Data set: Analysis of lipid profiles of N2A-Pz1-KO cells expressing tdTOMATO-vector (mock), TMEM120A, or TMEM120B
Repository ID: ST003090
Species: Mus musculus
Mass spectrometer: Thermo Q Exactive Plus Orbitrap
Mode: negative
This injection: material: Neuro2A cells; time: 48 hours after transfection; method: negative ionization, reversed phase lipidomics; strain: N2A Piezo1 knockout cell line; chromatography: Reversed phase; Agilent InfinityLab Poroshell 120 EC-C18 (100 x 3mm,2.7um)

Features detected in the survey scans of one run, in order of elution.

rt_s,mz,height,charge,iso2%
1225,239.1290,7.6e4,-,-
1226,288.0101,1.9e5,-,-
1227,427.9719,9.8e4,-,-
1228,379.1561,7.7e4,-,-
1231,400.9529,6.4e4,-,-
1232,234.9759,7.4e4,-,-
1232,426.9945,6.7e4,-,-
1233,487.0129,6.5e4,-,-
1235,239.1290,7.7e4,-,-
1238,239.1290,7.4e4,-,-
1240,396.1462,8.1e4,-,-
1240,509.9747,6.9e4,-,-
1245,286.0391,1.4e5,-,-
1245,424.9974,1.7e5,-,-
1246,475.1748,6.6e4,-,-
1246,239.0956,6.5e4,-,-
1251,239.1290,9.0e4,-,-
1258,348.0545,8.9e4,-,-
1260,452.0163,1.7e5,-,-
1263,342.9942,2.2e5,-,-
1265,239.1290,7.0e4,-,-
1271,347.0512,4.0e5,-,-
1271,286.0390,1.4e5,-,-
1272,239.1290,7.5e4,-,-
1273,203.0233,2.4e5,-,-
1273,509.2859,1.0e5,-,-
1274,286.0390,1.3e5,-,-
1279,286.0390,1.2e5,-,-
1284,448.2738,6.6e4,-,-
1285,203.0233,2.5e5,-,-
1286,427.0474,7.2e4,-,-
1287,421.2031,1.0e5,1,-
1288,263.0411,1.7e5,-,-
1288,481.2547,1.1e5,-,-
1290,345.0441,1.3e5,-,-
1291,501.2420,1.0e5,-,-
1292,203.0233,2.7e5,-,-
1292,563.2579,6.1e4,-,-
1296,283.2561,6.3e4,-,-
1297,447.2704,2.3e5,-,-
1297,511.0572,1.3e5,-,-
1300,203.0233,2.5e5,-,-
1303,204.0000,7.1e4,-,-
1305,286.0391,1.4e5,-,-
1306,204.0359,4.9e5,-,-
1306,529.2732,9.3e4,-,-
1308,393.1717,1.7e5,-,-
1311,419.2391,2.6e5,-,-
1311,593.0604,7.2e4,-,-
1316,203.0233,2.7e5,-,-
1316,239.1290,7.0e4,-,-
1317,257.2398,8.6e4,-,-
1320,534.0190,1.1e5,-,-
1322,507.0002,1.0e5,-,-
1323,271.0200,6.5e4,-,-
1324,203.0233,2.7e5,-,-
1324,225.9946,1.3e5,-,-
1324,447.9593,8.0e4,-,-
1324,616.0228,7.7e4,-,-
1325,497.1671,3.4e5,1,-
1325,509.0502,6.2e4,-,-
1325,483.1516,6.2e4,-,-
1326,519.1490,1.6e5,-,-
1326,589.0034,6.8e4,-,-
1327,430.9691,1.0e5,-,-
1327,348.9660,1.0e5,-,-
1327,517.0291,1.0e5,1,-
1327,457.9881,9.4e4,-,-
1327,763.0413,6.9e4,-,-
1327,601.1521,6.2e4,-,-
1328,307.9976,2.1e5,-,-
1328,539.9908,6.8e4,-,-
1329,449.0418,5.7e5,1,-
1329,472.0037,3.1e5,-,-
1329,280.9787,2.6e5,1,38
1329,526.9876,2.4e5,-,-
1329,224.0234,2.4e5,-,-
1329,636.0101,1.4e5,-,-
1329,353.0230,1.4e5,-,-
1329,341.1088,1.3e5,-,-
1329,368.0420,1.3e5,-,-
1329,599.0322,1.2e5,-,-
1329,375.9850,8.9e4,-,-
1330,531.0446,4.5e5,1,-
1330,523.0008,1.6e5,1,-
1330,431.3370,1.4e5,-,-
1330,718.0143,1.2e5,-,-
1330,528.9846,7.8e4,-,-
1330,362.9817,4.6e5,1,-
1330,390.0006,3.7e5,-,-
1330,444.9848,3.6e5,-,-
1330,613.0485,3.1e5,1,-
1330,446.9819,1.2e5,-,-
1330,512.9720,1.0e5,-,-
1330,681.0371,9.7e4,-,-
1330,758.9848,8.2e4,-,-
1330,859.0615,7.7e4,-,-
1331,401.1300,2.1e5,1,-
1331,777.0569,1.5e5,1,-
1331,435.0263,1.4e5,1,-
1331,440.9980,1.4e5,-,-
1331,676.9804,7.4e4,-,-
1331,383.0128,6.2e4,-,-
1332,608.9909,2.1e5,1,27
1332,687.0086,1.6e5,-,-
1332,605.0038,1.4e5,-,-
1332,947.0367,8.6e4,-,-
1332,703.9988,6.0e4,-,-
1333,209.0044,2.3e5,-,-
1333,695.0527,2.2e5,1,-
1333,554.0070,1.9e5,-,-
1333,364.9788,1.4e5,-,-
1333,961.0522,1.3e5,1,-
1333,358.9948,1.2e5,-,-
1333,661.0076,1.1e5,-,-
1333,769.0129,8.9e4,-,-
1333,227.0541,8.6e4,-,-
1333,348.0288,8.6e4,-,-
1333,305.0322,7.2e4,-,-
1333,855.0051,6.2e4,-,-
1333,306.9813,6.2e4,-,-
1333,322.0004,6.1e4,-,-
1334,865.0326,1.6e5,1,-
1334,690.9961,1.5e5,1,46
1334,552.9902,1.5e5,1,-
1334,483.1331,1.4e5,-,-
1334,594.9752,8.6e4,-,-
1334,743.0119,7.2e4,-,-
1334,400.9986,6.7e4,-,-
1335,701.0242,6.5e5,1,-
1335,783.0284,3.2e5,1,-
1335,731.0135,3.1e5,1,-
1335,511.0173,2.4e5,1,-
1335,675.0253,2.1e5,1,-
1335,757.0296,1.8e5,-,-
1335,634.9939,1.6e5,1,-
1335,470.9874,1.5e5,-,-
1335,388.9844,1.3e5,-,-
1335,773.0004,1.2e5,-,-
1335,693.0455,1.0e5,1,-
1335,579.0049,1.0e5,-,-
1335,369.9974,7.6e4,-,-
1335,895.0217,7.3e4,-,-
1335,730.0504,7.2e4,-,-
1335,567.0064,5.1e5,1,7
1335,879.0480,2.8e5,1,-
1335,529.0376,2.3e5,1,12
1335,593.0204,2.3e5,1,-
1335,872.6427,2.0e5,1,22
1335,611.0414,1.5e5,1,-
1335,839.0337,1.3e5,-,-
1335,716.9981,1.1e5,-,-
1335,799.0017,7.9e4,-,-
1335,276.9918,7.8e4,-,-
1335,648.0465,6.9e4,-,-
1335,430.0321,6.6e4,-,-
1336,365.0316,5.4e5,1,19
1336,649.0094,4.6e5,1,10
1336,447.0348,3.8e5,1,16
1336,200.9452,2.9e5,-,-
1336,364.9513,2.2e5,-,-
1336,844.6121,1.8e5,-,-
1336,320.0339,1.8e5,-,-
1336,446.9544,1.7e5,-,-
1336,813.0177,1.5e5,1,-
1336,402.0371,1.4e5,-,-
1336,528.9572,1.3e5,-,-
1336,238.9940,1.2e5,-,-
1336,484.0401,1.2e5,-,-
1336,260.0751,1.0e5,-,-
1336,566.0434,1.0e5,-,-
1336,892.5329,8.6e4,1,-
1336,894.6237,8.5e4,-,-
1336,866.5933,8.3e4,1,-
1336,709.0232,8.2e4,-,-
1336,342.0781,7.0e4,-,-
1336,870.6272,7.0e4,-,-
1336,322.9951,6.6e4,-,-
1336,238.0310,6.5e4,-,-
1337,203.0233,3.2e5,-,-
1337,282.9482,2.3e5,-,-
1337,810.5291,1.9e5,1,-
1337,627.0192,1.2e5,-,-
1337,284.0289,1.1e5,-,-
1337,610.9610,9.6e4,-,-
1337,838.5650,7.6e4,1,-
1337,220.9907,6.8e4,-,-
1341,218.0314,1.5e5,-,-
1341,219.0278,1.2e5,-,-
1341,845.6153,1.0e5,-,-
1341,217.0350,6.9e4,-,-
1342,816.5791,1.2e5,1,-
1342,842.5966,8.1e4,1,-
1343,788.5479,4.9e5,1,11
1343,482.7568,1.7e5,2,-
1343,834.5314,9.8e4,-,-
1343,836.5501,9.6e4,-,-
1343,814.5636,6.8e4,1,-
1343,484.2711,1.3e5,-,-
1343,471.7647,1.2e5,-,-
